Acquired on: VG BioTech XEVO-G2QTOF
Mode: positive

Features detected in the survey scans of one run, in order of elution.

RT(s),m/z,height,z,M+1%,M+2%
715,233.078,3.0e2,-,-,-
715,234.964,3.3e2,-,-,-
715,189.962,2.9e2,-,-,-
715,240.158,2.9e2,-,-,-
715,226.181,4.5e2,-,-,-
715,171.149,6.8e2,-,-,-
715,146.979,5.2e2,-,-,-
715,1013.670,3.1e2,1,98,-
715,363.154,3.8e2,-,-,-
715,969.635,3.0e2,-,-,-
715,153.138,7.1e2,1,15,-
715,526.828,3.4e2,-,-,-
715,351.191,3.3e2,-,-,-
716,110.520,3.3e2,-,-,-
716,228.199,4.2e2,-,-,-
716,365.170,4.1e2,-,-,-
716,236.962,3.7e2,-,-,-
716,504.300,3.5e2,-,-,-
716,130.163,3.8e2,-,-,-
716,881.610,3.8e2,1,46,-
716,340.344,3.5e2,-,-,-
716,515.857,3.1e2,-,-,-
716,526.318,4.6e2,-,-,-
716,254.154,3.6e2,-,-,-
716,146.979,4.9e2,-,-,-
716,335.192,3.8e2,-,-,-
716,184.985,3.6e2,-,-,-
716,225.168,3.5e2,-,-,-
716,354.406,3.3e2,-,-,-
716,130.155,3.2e2,-,-,-
718,171.146,4.2e2,-,-,-
718,837.576,4.5e2,-,-,-
718,548.332,4.8e2,-,-,-
718,111.020,4.8e2,-,-,-
718,794.552,4.3e2,-,-,-
718,365.167,3.4e2,-,-,-
718,236.962,4.7e2,-,-,-
718,354.410,3.0e2,-,-,-
719,335.197,6.4e2,-,-,-
719,236.143,5.8e2,-,-,-
719,925.614,3.6e2,1,71,-
719,881.573,3.0e2,-,-,-
719,367.185,3.7e2,-,-,-
719,969.668,3.0e2,1,55,-
719,363.154,3.0e2,-,-,-
719,335.201,3.8e2,-,-,-
719,793.529,5.1e2,-,-,-
719,184.984,3.6e2,-,-,-
719,245.115,7.8e2,-,-,-
719,110.520,3.3e2,-,-,-
719,231.099,3.2e2,-,-,-
719,837.569,7.1e2,-,-,-
719,111.019,4.5e2,-,-,-
720,234.963,5.9e2,-,-,-
720,236.141,5.0e2,-,-,-
720,881.606,4.6e2,-,-,-
720,661.485,3.4e2,-,-,-
720,349.177,5.8e2,-,-,-
720,289.141,5.2e2,-,-,-
720,236.146,4.9e2,-,-,-
720,526.314,4.2e2,1,34,-
720,254.153,3.6e2,-,-,-
720,251.187,3.2e2,-,-,-
720,171.150,6.5e2,-,-,-
720,750.514,3.7e2,-,-,-
720,573.419,5.5e2,-,-,-
720,365.170,4.5e2,-,-,-
720,596.508,3.4e2,-,-,-
721,617.439,5.8e2,-,-,-
721,367.185,4.9e2,-,-,-
721,351.189,3.9e2,-,-,-
721,837.581,4.7e2,-,-,-
721,504.308,3.3e2,-,-,-
721,728.576,3.1e2,-,-,-
721,234.960,3.9e2,-,-,-
721,640.534,3.6e2,-,-,-
721,750.525,3.4e2,-,-,-
721,705.467,3.6e2,-,-,-
721,706.495,3.1e2,-,-,-
721,111.020,6.5e2,-,-,-
721,171.147,5.5e2,-,-,-
721,381.165,3.3e2,-,-,-
721,573.427,3.0e2,-,-,-
721,684.551,3.6e2,-,-,-
722,485.360,3.0e2,-,-,-
722,158.116,3.0e2,-,-,-
722,661.474,5.4e2,-,-,-
722,618.447,3.9e2,-,-,-
722,363.157,3.1e2,-,-,-
722,684.566,3.4e2,1,38,-
722,837.566,5.3e2,1,43,-
722,793.561,3.3e2,-,-,-
722,617.436,6.5e2,-,-,-
722,104.107,5.7e2,-,-,-
722,171.149,5.6e2,-,-,-
722,749.534,5.7e2,-,-,-
722,529.396,2.9e2,-,-,-
722,335.205,4.0e2,-,-,-
722,640.547,3.3e2,-,-,-
723,171.147,4.1e2,-,-,-
723,573.414,5.4e2,-,-,-
723,110.522,3.8e2,-,-,-
723,236.143,5.8e2,-,-,-
723,124.087,7.1e2,-,-,-
723,233.075,3.0e2,-,-,-
723,485.349,3.2e2,-,-,-
723,146.978,4.5e2,-,-,-
723,351.193,3.7e2,-,-,-
723,183.987,3.2e2,-,-,-
724,793.540,4.3e2,-,-,-
724,365.170,3.9e2,-,-,-
724,225.168,3.5e2,-,-,-
724,181.988,3.2e2,-,-,-
724,705.482,4.3e2,-,-,-
724,110.520,4.0e2,-,-,-
724,184.984,3.6e2,-,-,-
724,793.558,3.6e2,-,-,-
724,130.159,6.0e2,-,-,-
724,338.341,6.6e2,-,-,-
725,254.155,4.6e2,-,-,-
725,351.187,3.5e2,-,-,-
725,236.142,6.4e2,-,-,-
725,335.195,5.1e2,-,-,-
725,231.100,3.1e2,-,-,-
725,171.151,5.7e2,-,-,-
725,365.179,3.3e2,-,-,-
725,349.173,3.7e2,-,-,-
725,349.181,5.0e2,-,-,-
725,289.145,4.4e2,-,-,-
725,441.335,4.2e2,-,-,-
725,146.981,3.7e2,-,-,-
725,184.986,3.6e2,-,-,-
726,365.172,3.4e2,-,-,-
726,661.458,3.1e2,-,-,-
726,236.960,4.9e2,-,-,-
726,335.201,4.6e2,-,-,-
726,351.189,3.3e2,-,-,-
726,130.156,4.3e2,-,-,-
726,661.468,3.7e2,-,-,-
726,183.985,3.1e2,-,-,-
726,485.362,3.0e2,-,-,-
726,236.142,6.3e2,1,26,-
726,573.408,3.2e2,-,-,-
727,428.387,3.2e2,-,-,-
727,466.338,7.0e2,-,-,-
727,110.518,3.5e2,-,-,-
727,187.128,2.9e2,-,-,-
727,466.345,5.0e2,-,-,-
727,367.182,3.5e2,-,-,-
727,185.116,2.9e2,-,-,-
727,428.375,2.9e2,-,-,-
727,236.963,6.3e2,-,-,-
727,467.334,3.5e2,-,-,-
727,225.165,3.2e2,-,-,-
727,180.990,3.1e2,-,-,-
727,171.152,4.9e2,-,-,-
727,472.427,3.1e2,-,-,-
728,349.175,6.7e2,-,-,-
728,236.141,5.4e2,-,-,-
728,472.439,4.7e2,-,-,-
728,354.412,3.8e2,-,-,-
728,351.194,3.6e2,-,-,-
728,251.183,3.6e2,-,-,-
728,363.151,3.3e2,-,-,-
729,89.507,4.2e2,-,-,-
729,466.331,4.3e2,-,-,-
729,234.964,4.7e2,-,-,-
729,338.346,4.7e2,-,-,-
729,236.141,4.6e2,-,-,-
729,183.988,3.9e2,-,-,-
729,353.206,3.9e2,-,-,-
729,466.349,3.0e2,-,-,-
729,110.522,4.0e2,-,-,-
730,245.113,6.3e2,-,-,-
730,236.966,3.9e2,-,-,-
730,338.336,5.1e2,-,-,-
730,234.970,3.4e2,-,-,-
730,138.995,2.9e2,-,-,-
730,466.341,6.2e2,-,-,-
730,236.143,4.9e2,-,-,-
730,367.193,3.4e2,-,-,-
730,183.987,4.3e2,-,-,-
730,111.093,3.2e2,-,-,-
730,254.159,2.9e2,-,-,-
731,233.083,3.4e2,-,-,-
731,234.964,5.2e2,-,-,-
731,351.195,4.2e2,1,30,-
731,110.520,3.9e2,-,-,-
731,236.144,5.4e2,-,-,-
731,225.169,5.1e2,-,-,-
731,289.135,3.9e2,-,-,-
731,254.153,3.3e2,-,-,-
731,367.181,3.2e2,-,-,-
732,245.114,7.2e2,-,-,-
732,171.144,3.7e2,-,-,-
732,111.088,3.0e2,-,-,-
732,124.091,3.9e2,-,-,-
732,353.206,3.4e2,-,-,-
732,187.125,3.2e2,-,-,-
732,240.159,3.2e2,-,-,-
733,236.962,4.2e2,-,-,-
733,153.142,4.8e2,-,-,-
733,187.129,3.3e2,-,-,-
733,129.106,2.9e2,-,-,-
733,181.989,2.9e2,-,-,-
733,184.986,3.5e2,-,-,-
733,367.191,3.4e2,-,-,-
734,89.508,3.8e2,-,-,-
734,245.117,7.1e2,-,-,-
734,111.091,6.3e2,-,-,-
734,254.157,3.5e2,-,-,-
734,146.983,3.4e2,-,-,-
734,234.962,4.8e2,-,-,-
734,338.345,4.5e2,-,-,-
734,335.197,4.4e2,-,-,-
734,104.105,4.2e2,-,-,-
734,367.182,3.5e2,-,-,-
734,111.020,5.9e2,-,-,-
734,365.179,3.9e2,-,-,-
734,353.211,3.7e2,-,-,-
734,170.099,3.0e2,-,-,-
735,128.104,3.8e2,-,-,-
735,236.147,3.3e2,-,-,-
735,207.159,3.2e2,-,-,-
735,234.966,6.8e2,-,-,-
735,289.142,5.2e2,-,-,-
735,351.197,3.9e2,-,-,-
735,236.964,5.0e2,-,-,-
735,225.166,3.0e2,-,-,-
735,153.136,4.0e2,-,-,-
735,236.961,5.2e2,-,-,-
735,110.520,4.0e2,-,-,-
736,183.987,4.2e2,-,-,-
736,187.126,3.4e2,-,-,-
736,184.986,4.3e2,-,-,-
736,367.189,4.7e2,-,-,-
737,254.152,3.7e2,-,-,-
737,338.343,4.0e2,-,-,-
737,335.204,3.6e2,-,-,-
737,365.168,3.5e2,-,-,-
737,349.177,5.6e2,-,-,-
737,236.964,5.2e2,-,-,-
737,184.984,3.0e2,-,-,-
737,207.160,2.9e2,-,-,-
738,225.168,3.2e2,-,-,-
738,183.987,3.9e2,-,-,-
738,234.963,6.2e2,-,-,-
738,130.159,5.9e2,-,-,-
738,104.107,6.0e2,-,-,-
738,335.203,4.5e2,-,-,-
738,138.996,3.0e2,-,-,-
738,338.340,3.2e2,-,-,-
738,129.105,3.2e2,-,-,-
739,236.964,5.2e2,-,-,-
739,354.412,3.7e2,-,-,-
739,351.188,3.2e2,-,-,-
739,236.142,6.0e2,-,-,-
739,335.198,5.0e2,-,-,-
739,89.508,3.8e2,-,-,-
739,180.989,3.7e2,-,-,-
739,153.140,6.0e2,-,-,-
739,351.196,4.1e2,-,-,-
739,365.173,3.2e2,-,-,-
739,289.141,5.3e2,-,-,-
740,104.109,3.3e2,-,-,-
740,184.983,3.3e2,-,-,-
740,254.152,3.6e2,-,-,-
740,89.505,5.3e2,-,-,-
740,349.175,6.2e2,-,-,-
740,146.979,4.7e2,-,-,-
740,207.157,3.0e2,-,-,-
741,349.182,5.3e2,-,-,-
741,124.083,3.0e2,-,-,-
741,183.985,4.2e2,-,-,-
741,138.994,3.1e2,-,-,-
741,236.144,5.5e2,-,-,-
741,367.190,3.5e2,-,-,-
741,171.152,4.2e2,-,-,-
741,335.201,5.0e2,-,-,-
741,349.176,4.9e2,-,-,-
741,183.990,6.5e2,-,-,-
741,234.963,5.6e2,-,-,-
741,184.985,3.1e2,-,-,-
742,104.111,3.4e2,-,-,-
742,110.521,3.5e2,-,-,-
742,236.956,3.5e2,-,-,-
742,104.104,2.9e2,-,-,-
742,245.111,7.1e2,-,-,-
742,146.983,3.7e2,-,-,-
742,351.199,3.2e2,-,-,-
743,111.020,5.6e2,-,-,-
743,367.186,3.9e2,-,-,-
743,171.149,6.2e2,-,-,-
743,144.980,7.2e2,-,-,-
743,254.151,3.0e2,-,-,-
743,130.159,4.5e2,-,-,-
743,124.084,4.3e2,-,-,-
743,187.124,3.2e2,-,-,-
744,183.987,4.0e2,-,-,-
744,138.995,3.2e2,-,-,-
744,349.178,4.5e2,-,-,-
744,89.509,3.5e2,-,-,-
744,245.114,6.0e2,-,-,-
744,366.376,3.7e2,-,-,-
744,233.083,2.9e2,-,-,-
744,351.180,2.9e2,-,-,-
744,124.087,7.1e2,-,-,-
744,351.189,3.6e2,-,-,-
744,236.963,6.3e2,-,-,-
744,236.140,4.5e2,-,-,-
745,245.111,5.4e2,-,-,-
745,289.140,5.4e2,-,-,-
745,349.174,4.7e2,-,-,-
745,235.178,3.1e2,-,-,-
745,365.162,3.1e2,-,-,-
745,225.167,2.9e2,-,-,-
745,183.986,4.7e2,-,-,-
745,254.155,4.3e2,-,-,-
745,129.102,3.2e2,-,-,-
745,367.368,3.1e2,-,-,-
745,183.991,3.1e2,-,-,-
746,367.186,4.2e2,-,-,-
746,366.372,6.7e2,-,-,-
746,569.359,4.3e2,-,-,-
746,363.155,3.6e2,-,-,-
746,560.087,3.0e2,-,-,-
746,558.106,3.0e2,-,-,-
746,559.095,6.5e2,-,-,-
746,536.176,5.7e2,-,-,-
747,130.159,5.3e2,-,-,-
747,289.137,4.5e2,-,-,-
747,254.153,4.0e2,-,-,-
747,289.142,5.3e2,-,-,-
747,225.167,3.5e2,-,-,-
747,170.095,3.8e2,-,-,-
747,129.101,3.2e2,-,-,-
747,558.091,5.7e2,-,-,-
747,236.143,5.7e2,-,-,-
747,560.090,3.1e2,-,-,-
747,354.411,3.1e2,-,-,-
748,349.179,4.7e2,-,-,-
748,558.108,4.2e2,-,-,-
749,184.982,3.6e2,-,-,-
749,236.962,5.2e2,-,-,-
749,537.169,3.5e2,-,-,-
749,146.977,3.6e2,-,-,-
749,558.087,4.6e2,-,-,-
749,240.160,3.1e2,-,-,-
749,289.142,3.8e2,-,-,-
750,335.198,5.2e2,-,-,-
750,558.081,3.5e2,-,-,-
750,110.522,3.4e2,-,-,-
750,557.088,6.6e2,1,50,-
750,110.520,4.6e2,-,-,-
750,138.994,2.9e2,-,-,-
750,146.979,3.2e2,-,-,-
751,558.102,4.6e2,-,-,-
751,254.155,4.4e2,-,-,-
751,225.164,3.3e2,-,-,-
751,184.985,4.4e2,-,-,-
751,340.354,3.8e2,-,-,-
751,153.143,3.4e2,-,-,-
751,536.160,4.2e2,-,-,-
752,289.138,3.8e2,-,-,-
752,89.505,6.2e2,-,-,-
752,351.200,3.4e2,-,-,-
752,245.115,6.7e2,-,-,-
752,254.155,4.4e2,-,-,-
752,183.987,4.4e2,-,-,-
752,536.170,3.6e2,-,-,-
752,367.191,3.6e2,-,-,-
752,340.358,3.6e2,-,-,-
752,128.107,6.7e2,-,-,-
752,110.520,3.2e2,-,-,-
752,351.189,3.0e2,-,-,-
753,236.963,6.3e2,-,-,-
753,558.092,3.8e2,-,-,-
753,335.199,4.8e2,-,-,-
753,289.143,4.7e2,-,-,-
753,236.137,5.0e2,-,-,-
753,183.991,3.5e2,-,-,-
753,187.123,3.1e2,-,-,-
753,153.136,7.8e2,-,-,-
753,351.193,3.7e2,-,-,-
754,335.194,4.5e2,-,-,-
754,129.103,3.0e2,-,-,-
754,146.984,6.8e2,-,-,-
754,180.990,3.6e2,-,-,-
754,367.189,3.2e2,-,-,-
754,235.183,3.5e2,-,-,-
754,236.148,3.4e2,-,-,-
754,89.506,4.5e2,-,-,-
754,171.154,3.5e2,-,-,-
754,351.189,3.6e2,-,-,-
755,110.521,3.7e2,-,-,-
755,289.142,4.2e2,-,-,-
755,365.164,3.0e2,-,-,-
755,128.104,5.2e2,-,-,-
755,184.987,3.8e2,-,-,-
755,234.963,5.5e2,-,-,-
